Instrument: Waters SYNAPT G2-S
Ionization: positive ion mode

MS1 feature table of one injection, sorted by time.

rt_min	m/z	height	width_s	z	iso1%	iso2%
6.31	476.303	4.8e2	134	-	-	-
6.31	193.145	4.6e2	54	-	-	-
6.31	551.497	4.3e2	62	-	-	-
6.31	732.549	4.0e2	37	-	-	-
6.31	397.255	4.0e2	24	-	-	-
6.31	689.198	3.9e2	74	-	-	-
6.31	137.046	3.8e2	28	-	-	-
6.31	389.251	3.8e2	49	-	-	-
6.31	733.527	3.5e2	17	-	-	-
6.31	836.593	3.5e2	37	-	-	-
6.31	367.154	3.3e2	40	-	-	-
6.36	325.188	8.7e2	123	-	-	-
6.36	839.629	6.8e2	114	-	-	-
6.36	673.338	6.4e2	102	-	-	-
6.36	188.128	6.1e2	37	-	-	-
6.36	362.368	6.0e2	77	-	-	-
6.36	459.279	4.9e2	49	-	-	-
6.36	241.270	4.8e2	37	-	-	-
6.36	635.410	4.3e2	32	-	-	-
6.36	432.279	4.2e2	77	-	-	-
6.36	361.169	4.0e2	28	-	-	-
6.36	437.234	3.4e2	81	-	-	-
6.44	841.653	8.3e2	32	-	-	-
6.44	527.244	6.2e2	64	-	-	-
6.44	351.142	6.2e2	44	-	-	-
6.44	210.183	4.9e2	70	-	-	-
6.44	815.613	4.3e2	45	-	-	-
6.44	847.704	4.1e2	24	-	-	-
6.44	537.483	4.0e2	40	-	-	-
6.44	503.333	3.5e2	45	-	-	-
6.44	291.084	3.1e2	49	-	-	-
6.50	615.402	9.1e2	28	-	-	-
6.50	467.189	5.5e2	118	-	-	-
6.50	278.952	3.3e2	20	-	-	-
6.58	368.419	9.4e2	25	-	-	-
6.58	445.292	6.1e2	57	-	-	-
6.58	629.309	4.6e2	49	-	-	-
6.58	704.515	3.7e2	37	-	-	-
6.64	842.659	8.1e2	225	-	-	-
6.64	553.319	6.8e2	24	-	-	-
6.64	379.195	5.1e2	69	-	-	-
6.64	652.406	4.5e2	60	-	-	-
6.72	437.316	1.1e3	45	-	-	-
6.72	789.639	8.1e2	28	-	-	-
6.72	439.189	7.8e2	44	-	-	-
6.72	665.422	5.0e2	25	-	-	-
6.72	223.217	4.9e2	20	-	-	-
6.72	814.606	4.5e2	28	-	-	-
6.72	717.361	3.4e2	20	-	-	-
6.72	122.980	3.0e2	28	-	-	-
6.78	723.510	6.8e2	44	-	-	-
6.78	564.354	5.0e2	37	-	-	-
6.78	664.463	4.7e2	40	-	-	-
6.78	125.026	4.4e2	28	-	-	-
6.78	811.582	4.2e2	49	-	-	-
6.78	705.505	4.1e2	62	-	-	-
6.78	720.519	3.8e2	32	-	-	-
6.84	396.208	7.5e2	20	-	-	-
6.84	181.033	7.1e2	62	-	-	-
6.84	120.982	7.1e2	62	-	-	-
6.92	787.586	6.6e2	45	-	-	-
6.92	687.211	4.4e2	37	-	-	-
6.98	182.190	1.3e3	66	-	-	-
6.98	842.669	1.1e3	62	-	-	-
6.98	701.414	9.1e2	42	-	-	-
6.98	410.281	8.8e2	41	-	-	-
6.98	732.133	8.0e2	32	-	-	-
6.98	379.190	5.2e2	45	-	-	-
6.98	343.291	5.2e2	36	-	-	-
6.98	479.275	4.9e2	45	-	-	-
6.98	733.537	4.2e2	32	-	-	-
7.06	789.632	1.4e3	57	1	57	33
7.06	763.218	1.4e3	24	-	-	-
7.06	827.647	1.2e3	42	1	53	-
7.06	787.620	1.1e3	32	-	-	-
7.06	230.186	8.5e2	77	-	-	-
7.06	177.112	8.2e2	66	-	-	-
7.06	760.577	6.8e2	41	-	-	-
7.06	837.594	5.9e2	54	-	-	-
7.06	499.149	5.2e2	62	-	-	-
7.06	319.136	5.0e2	69	-	-	-
7.06	706.126	4.6e2	29	-	-	-
7.12	297.216	1.3e3	37	-	-	-
7.12	801.631	1.2e3	61	1	55	-
7.12	206.137	9.8e2	42	-	-	-
7.12	383.249	9.6e2	45	-	-	-
7.12	266.999	9.4e2	50	-	-	-
7.12	225.159	9.2e2	52	-	-	-
7.12	399.251	7.9e2	34	-	-	-
7.12	839.646	7.2e2	86	-	-	-
7.12	775.604	6.9e2	44	-	-	-
7.12	236.164	6.7e2	70	-	-	-
7.12	379.135	6.7e2	131	-	-	-
7.12	173.078	6.0e2	29	-	-	-
7.12	210.184	5.7e2	25	-	-	-
7.12	324.201	5.6e2	98	-	-	-
7.12	773.579	5.4e2	36	-	-	-
7.12	423.215	5.3e2	49	-	-	-
7.12	239.149	5.2e2	61	-	-	-
7.12	166.159	4.5e2	25	-	-	-
7.12	363.166	4.4e2	42	-	-	-
7.20	277.189	1.4e3	25	-	-	-
7.20	170.129	1.3e3	57	-	-	-
7.20	503.105	1.3e3	49	1	46	-
7.20	166.086	1.2e3	32	-	-	-
7.20	283.047	1.0e3	25	-	-	-
7.20	818.657	9.9e2	37	-	-	-
7.20	291.083	7.4e2	77	-	-	-
7.20	483.220	7.0e2	86	-	-	-
7.20	613.155	6.7e2	114	-	-	-
7.20	761.602	6.6e2	69	-	-	-
7.20	296.170	6.4e2	94	-	-	-
7.20	745.546	5.9e2	114	-	-	-
7.20	519.177	5.7e2	25	-	-	-
7.20	397.251	5.2e2	44	-	-	-
7.20	221.139	4.9e2	81	-	-	-
7.20	825.558	4.9e2	29	-	-	-
7.20	222.148	4.9e2	36	-	-	-
7.20	269.232	4.2e2	37	-	-	-
7.26	750.520	1.3e3	29	-	-	-
7.26	351.099	1.3e3	32	-	-	-
7.26	296.064	1.1e3	41	-	-	-
7.26	207.032	1.1e3	34	-	-	-
7.26	125.109	1.0e3	34	-	-	-
7.26	231.083	1.0e3	29	-	-	-
7.26	307.200	9.3e2	45	-	-	-
7.26	509.359	8.9e2	29	-	-	-
7.26	206.129	8.8e2	37	-	-	-
7.26	227.183	8.6e2	45	-	-	-
7.26	210.159	7.4e2	42	-	-	-
7.26	585.356	7.1e2	41	-	-	-
7.26	381.109	6.8e2	24	-	-	-
7.26	839.626	6.5e2	45	-	-	-
7.26	240.987	6.5e2	57	-	-	-
7.26	380.293	6.3e2	37	-	-	-
7.26	423.162	6.1e2	148	-	-	-
7.26	132.101	6.0e2	25	-	-	-
7.26	607.388	5.9e2	57	-	-	-
7.26	316.186	5.9e2	61	-	-	-
7.26	294.928	5.8e2	77	-	-	-
7.26	179.118	5.8e2	77	-	-	-
7.26	776.578	5.5e2	82	-	-	-
7.26	668.613	5.3e2	62	-	-	-
7.26	152.070	5.3e2	34	-	-	-
7.26	551.324	4.9e2	29	-	-	-
7.26	268.299	4.6e2	98	-	-	-
7.26	241.154	4.5e2	42	-	-	-
7.26	621.391	4.3e2	73	-	-	-
7.26	227.200	4.2e2	61	-	-	-
7.32	291.163	1.3e3	20	-	-	-
7.32	146.165	1.2e3	41	-	-	-
7.32	203.149	1.1e3	29	-	-	-
7.32	312.227	1.1e3	45	-	-	-
7.32	199.131	1.0e3	29	-	-	-
7.32	127.073	8.7e2	24	-	-	-
7.32	787.598	8.6e2	109	-	-	-
7.32	268.162	8.3e2	20	-	-	-
7.32	209.127	8.0e2	24	-	-	-
7.32	135.121	7.6e2	66	-	-	-
7.32	811.591	7.5e2	37	-	-	-
7.32	643.322	7.4e2	24	-	-	-
7.32	533.344	7.4e2	45	-	-	-
7.32	119.089	7.3e2	192	-	-	-
7.32	290.175	7.3e2	41	-	-	-
7.32	335.111	7.1e2	57	-	-	-
7.32	607.467	7.0e2	29	-	-	-
7.32	413.264	6.4e2	37	-	-	-
7.32	335.166	6.3e2	134	-	-	-
7.32	775.618	6.0e2	82	-	-	-
7.32	813.611	5.9e2	94	-	-	-
7.32	782.144	5.7e2	62	-	-	-
7.32	814.620	5.7e2	37	-	-	-
7.32	281.186	5.5e2	86	-	-	-
7.32	188.128	5.3e2	32	-	-	-
7.32	341.351	5.2e2	86	-	-	-
7.32	360.957	4.9e2	57	-	-	-
7.32	417.033	4.7e2	34	-	-	-
7.32	666.992	4.7e2	29	-	-	-
7.32	325.206	4.7e2	45	-	-	-
7.32	445.293	4.3e2	25	-	-	-
7.32	191.055	3.7e2	29	-	-	-
7.40	102.091	1.4e3	41	-	-	-
7.40	121.040	1.4e3	42	-	-	-
7.40	664.457	1.3e3	20	-	-	-
7.40	206.117	1.3e3	37	-	-	-
7.40	229.154	1.2e3	32	-	-	-
7.40	126.128	1.2e3	41	-	-	-
7.40	813.635	1.1e3	50	-	-	-
7.40	221.083	9.8e2	37	-	-	-
7.40	136.062	9.3e2	42	-	-	-
7.40	375.097	8.3e2	24	-	-	-
7.40	837.608	7.9e2	77	-	-	-
7.40	485.300	7.8e2	29	-	-	-
7.40	283.174	7.8e2	77	-	-	-
7.40	253.191	7.6e2	74	-	-	-
7.40	763.208	7.6e2	25	-	-	-
7.40	495.263	7.5e2	29	-	-	-
7.40	416.035	7.0e2	42	-	-	-
7.40	759.563	6.8e2	34	-	-	-
7.40	353.219	6.5e2	37	-	-	-
